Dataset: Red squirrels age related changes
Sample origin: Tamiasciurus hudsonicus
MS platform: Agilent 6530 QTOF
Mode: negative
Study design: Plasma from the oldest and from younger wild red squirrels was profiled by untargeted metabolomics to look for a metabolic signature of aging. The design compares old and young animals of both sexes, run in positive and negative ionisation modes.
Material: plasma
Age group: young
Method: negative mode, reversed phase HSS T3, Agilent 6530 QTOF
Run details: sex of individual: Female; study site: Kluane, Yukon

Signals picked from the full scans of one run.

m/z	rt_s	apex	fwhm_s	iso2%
243.012	49	1.2e3	3	-
331.073	49	9.8e2	3	-
154.996	49	5.2e3	3	-
206.959	49	2.9e3	4	-
249.847	49	1.3e3	5	-
174.034	49	1.3e3	3	-
206.003	49	1.2e3	5	-
177.037	49	1.1e3	8	-
148.043	50	3.7e3	6	-
151.007	50	1.9e3	5	-
247.850	50	1.5e3	4	-
229.884	50	1.3e3	5	-
231.881	50	1.1e3	4	-
146.079	50	2.7e3	6	-
116.070	51	3.2e3	13	-
115.003	51	2.3e3	7	-
125.873	51	1.3e3	7	-
213.888	51	5.6e3	5	63
164.835	51	2.9e3	8	-
132.867	51	1.4e3	14	-
134.011	51	1.4e3	3	-
154.960	51	1.2e3	3	-
259.817	51	9.9e2	6	-
195.042	51	9.8e2	5	-
146.043	52	4.4e3	6	-
316.954	52	1.6e3	3	-
257.819	52	2.5e3	7	-
258.999	53	5.6e3	3	-
255.821	53	2.7e3	8	-
320.988	53	2.7e3	3	-
371.008	53	1.6e3	4	-
351.057	53	1.4e3	4	-
160.059	53	1.0e3	5	-
197.017	53	1.0e3	2	-
307.034	53	4.3e3	4	-
173.008	53	3.5e3	6	-
131.044	53	2.2e3	5	-
273.072	53	1.3e3	8	-
419.049	53	1.3e3	3	-
252.978	53	1.2e3	3	-
